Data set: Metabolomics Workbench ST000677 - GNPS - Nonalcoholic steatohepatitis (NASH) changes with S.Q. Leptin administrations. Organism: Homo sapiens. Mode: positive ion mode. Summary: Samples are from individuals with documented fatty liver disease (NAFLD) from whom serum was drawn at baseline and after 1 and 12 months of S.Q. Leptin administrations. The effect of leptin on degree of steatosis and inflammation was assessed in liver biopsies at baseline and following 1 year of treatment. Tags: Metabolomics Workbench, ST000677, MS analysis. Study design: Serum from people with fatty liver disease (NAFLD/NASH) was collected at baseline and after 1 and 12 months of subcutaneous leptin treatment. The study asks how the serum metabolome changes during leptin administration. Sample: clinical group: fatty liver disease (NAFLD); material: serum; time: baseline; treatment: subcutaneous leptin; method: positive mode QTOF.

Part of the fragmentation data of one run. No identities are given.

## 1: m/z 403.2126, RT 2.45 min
strong (>30%): 321.2096 403.2130
medium (5-30%): 343.2039
weak (<5%): 149.0263 283.2617 319.2624 339.2213 339.2447 362.2234 362.2557

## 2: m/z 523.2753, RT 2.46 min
strong (>30%): 59.0626 403.2107 403.2304 505.4294
medium (5-30%): 184.0706 184.0840 185.0718 235.1489 279.2250 331.1584 403.2534 445.4019 463.1489 463.2314 463.3342 469.4028 469.4272 470.4124 487.4191 505.3399 505.3680 506.3605
weak (<5%): 223.1536 245.2319 263.2516 291.2356 329.2832 345.2848 349.3152 357.2823 363.3001 371.2945 377.3648 463.2050 463.2494 463.2978

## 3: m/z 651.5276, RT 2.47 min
strong (>30%): 651.5256
medium (5-30%): 59.0616 184.0741
weak (<5%): 185.0755 369.1490 524.3815 531.3937 591.4550 615.4990 633.4457 633.4811 634.3057 634.3732

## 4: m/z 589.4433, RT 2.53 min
strong (>30%): 59.0624 589.4399
weak (<5%): 531.2783 587.4535

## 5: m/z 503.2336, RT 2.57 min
strong (>30%): 321.0282 377.0904 433.1559 503.2363
medium (5-30%): 147.0211 467.3784 485.3922
weak (<5%): 59.0600 175.0176 280.1531 443.2150 447.1600 459.1727 467.4061 486.3333 486.3512

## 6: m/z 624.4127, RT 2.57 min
strong (>30%): 59.0617 589.4712 607.4732 607.4965
medium (5-30%): 133.0945 279.2338 329.0007 564.3541

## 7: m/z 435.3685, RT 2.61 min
strong (>30%): 157.0807 183.0381 228.9956 239.1434 375.2318 399.3224 417.3374
medium (5-30%): 89.0606 117.0074 119.0883 133.0882 143.0800 165.0285 239.1581 293.2391 301.1541 375.1755 417.4083

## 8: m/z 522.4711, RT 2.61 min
strong (>30%): 88.1126 184.0725 184.0832 486.4142 504.3359 504.4029
medium (5-30%): 104.1053 123.1155 124.9973 251.1984 350.3120 392.3626 406.3718 449.1348 487.3272 487.3927 504.3645 505.4172 505.4277

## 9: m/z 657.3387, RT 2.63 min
strong (>30%): 640.3165 657.3346
medium (5-30%): 581.2464 582.2490 583.2475 584.2502 637.3087 638.3093 639.3153
weak (<5%): 527.1845 528.1913 654.3301

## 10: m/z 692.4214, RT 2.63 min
strong (>30%): 675.3897 692.4221
medium (5-30%): 119.0841 295.1211 545.2639 563.2612
weak (<5%): 133.0635 259.1739 414.3257 541.3165 545.2380 601.3325 619.3302 632.4326 656.4236 659.2856 660.2782 660.3077

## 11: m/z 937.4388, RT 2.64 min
strong (>30%): 301.1412 659.2891 937.4427

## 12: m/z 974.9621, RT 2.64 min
strong (>30%): 637.3070 659.2872 974.9614
medium (5-30%): 581.2448 638.3132 654.3311 966.4467
weak (<5%): 639.3199 640.3155 655.3273 660.2985

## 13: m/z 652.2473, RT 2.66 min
strong (>30%): 635.2908
medium (5-30%): 579.2293
weak (<5%): 184.0743 637.3098 652.2534

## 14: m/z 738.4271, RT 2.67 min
strong (>30%): 738.4197
medium (5-30%): 102.1279 581.2400 637.3051
weak (<5%): 101.1072 102.0910 393.0923 525.1741 659.2661 659.2966

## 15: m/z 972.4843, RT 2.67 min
strong (>30%): 637.3048 654.3324 972.4805
medium (5-30%): 581.2419 638.3069
weak (<5%): 655.3333

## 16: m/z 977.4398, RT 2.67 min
strong (>30%): 659.2864 977.4387
medium (5-30%): 660.2864
weak (<5%): 637.3015

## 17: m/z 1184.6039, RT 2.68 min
strong (>30%): 531.2744 1184.6011
medium (5-30%): 397.1999 548.3020 637.3055
weak (<5%): 411.1800 654.3303

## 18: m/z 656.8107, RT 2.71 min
strong (>30%): 583.2503 637.3067 639.3129
medium (5-30%): 527.1858 581.2421 582.2467 640.3179 654.3330 656.8098
weak (<5%): 525.1812 526.1866 584.2532 638.3071

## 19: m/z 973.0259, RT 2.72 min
strong (>30%): 637.3055 638.3098 654.3312
medium (5-30%): 581.2413 655.3326
weak (<5%): 582.2416

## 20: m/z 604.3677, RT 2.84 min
strong (>30%): 604.3625
medium (5-30%): 74.0973 324.2794 325.2733 326.2738 531.2672
weak (<5%): 59.0630 119.0886 184.0739 263.1238 321.2723 323.2789 323.3016 397.2001 411.1768 441.3161 463.3324 503.3649 531.2927 541.3716 541.4241 544.2291 546.3602 559.2953 569.4177 569.4499 569.4724 586.4895 587.3257 587.3870 587.4440 587.4783

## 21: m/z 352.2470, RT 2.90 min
strong (>30%): 74.0973 352.2436
medium (5-30%): 203.1364 279.0958 335.2802
weak (<5%): 59.0622 149.0206 201.0388 334.3027 335.1691

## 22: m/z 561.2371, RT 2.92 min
strong (>30%): 561.2381
weak (<5%): 319.2328 419.3748 501.2963 502.2981 543.4739

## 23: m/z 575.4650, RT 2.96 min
strong (>30%): 557.4583 575.4675
medium (5-30%): 149.0223 205.0842 279.1598 280.1618 433.1581 539.4498
weak (<5%): 150.0251 206.0871 231.1720 265.2118 279.2382 291.2392 307.2336 335.1779 377.0887 389.3411 397.3462 403.3575 407.3320 431.3401 433.3377 439.3579 441.3695 447.3484 457.3719 459.3787 461.3756 475.3815 475.4002 515.3682 519.1079 521.4324 531.2643 539.4303

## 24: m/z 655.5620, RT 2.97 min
strong (>30%): 638.3112 655.5599
medium (5-30%): 59.0620 582.2454
weak (<5%): 444.3506 526.1895 581.2418 619.4338 620.2889

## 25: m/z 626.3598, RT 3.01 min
strong (>30%): 626.3605
medium (5-30%): 88.1128 433.3668 591.4586 609.3995
weak (<5%): 141.0186 167.0692 261.1490 345.2672 378.1878 545.4500 573.4701 591.5201 609.3663 609.4465 624.4638

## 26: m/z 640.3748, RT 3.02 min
strong (>30%): 640.3777
medium (5-30%): 102.1272 165.0876 279.1624 279.2364 419.3947 429.3888 559.4925 587.4949 605.4924 623.5355
weak (<5%): 59.0634 101.1062 181.1656 263.2448 302.1435 360.2150 429.3635 554.2750 555.3255 577.4841 580.3315 605.5078 605.5224 605.5459 622.4146 622.4410 623.3005 623.5563

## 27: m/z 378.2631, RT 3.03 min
strong (>30%): 100.1121 378.2599
medium (5-30%): 83.0882 151.0955 211.2017 255.9766 256.9599 257.9730 261.0393 262.0433 318.0228 337.2921 343.2109 343.3067 361.2100 361.2616 361.2837 361.3283
weak (<5%): 55.0555 88.1100 159.0707 218.0517 236.0621 256.9711 279.0996 297.0155 317.9970 359.9890 361.2305 361.3145

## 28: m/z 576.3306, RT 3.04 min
strong (>30%): 531.2707 576.3333
medium (5-30%): 119.0847 263.1272 397.2006 558.4583
weak (<5%): 133.0636 235.1470 307.1199 411.1798

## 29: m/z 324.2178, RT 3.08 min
strong (>30%): 149.0222 279.1604 324.2175
medium (5-30%): 205.0866
weak (<5%): 88.1106 113.0590 242.2437 279.0890 307.1922 307.2553

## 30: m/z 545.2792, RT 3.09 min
strong (>30%): 435.1701 545.2813
medium (5-30%): 183.0409 229.0019 379.1046
weak (<5%): 119.0837 144.9422 165.0288 321.2394

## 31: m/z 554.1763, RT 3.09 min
strong (>30%): 355.0730 371.1006 554.1750
medium (5-30%): 207.0299 223.0625 266.9985 281.0482 297.0827 519.1393 537.1475
weak (<5%): 73.0481 419.1866 420.1759 445.1311

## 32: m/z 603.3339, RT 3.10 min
strong (>30%): 603.3381
medium (5-30%): 59.0619 323.2759 435.1809 543.3685
weak (<5%): 71.0590 73.0782 123.1146 228.9996 324.2122 435.1562 525.9141 542.3695 545.2700 545.2864 585.4996 586.3221 586.4092 601.5527 601.6168

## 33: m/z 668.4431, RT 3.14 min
strong (>30%): 309.2083 310.2126 323.2293 324.2265 608.4185 608.5071 633.5069
medium (5-30%): 59.0641 279.1564 329.2392 354.2331 383.2435 383.2667 384.2401 384.2624 390.3272 559.5020 564.2591 605.5002 605.5272 607.4804 607.5319 608.3738 615.5007 626.5229 651.3064 651.3362 651.5095 651.5433 666.3779

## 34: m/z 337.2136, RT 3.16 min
strong (>30%): 59.0627 337.2117
medium (5-30%): 279.0832
weak (<5%): 216.9372 319.2967

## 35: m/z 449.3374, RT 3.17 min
strong (>30%): 59.0619 367.2817
medium (5-30%): 104.9916 307.2502 389.2586
weak (<5%): 147.0206 179.0465 243.0201 315.2297 414.3322 417.1607 431.3418 432.3420

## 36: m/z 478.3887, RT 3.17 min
strong (>30%): 88.1119 460.1853
medium (5-30%): 167.9881 185.0777 211.1063 223.0646 241.1219 297.1309 338.1967 355.0583 420.1969 442.3763 443.2674 443.3446 450.1852 460.3292 461.4336
weak (<5%): 59.0659 88.0757 168.0051 396.1584 437.1951 443.3253 443.3699

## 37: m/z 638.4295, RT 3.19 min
strong (>30%): 638.4287
medium (5-30%): 59.0623
weak (<5%): 496.3316 526.1960 582.2458 585.4752 593.3607 603.4401 603.4938 603.5154 620.3116 621.3011 621.3258 621.4741 636.3995

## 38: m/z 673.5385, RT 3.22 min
strong (>30%): 329.2428 673.5341
medium (5-30%): 367.2820 389.2651

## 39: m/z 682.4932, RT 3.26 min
strong (>30%): 682.4927
medium (5-30%): 324.1851 327.2921 338.1984 430.2528 608.4568 664.4808 665.3254
weak (<5%): 103.0746 103.0904 119.0846 338.2153 338.2740 398.2134 398.2325 416.2370 597.4834 608.4263 665.2883

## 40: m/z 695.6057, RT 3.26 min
strong (>30%): 351.3081 695.5997
medium (5-30%): 580.5343
weak (<5%): 350.3052 635.4604
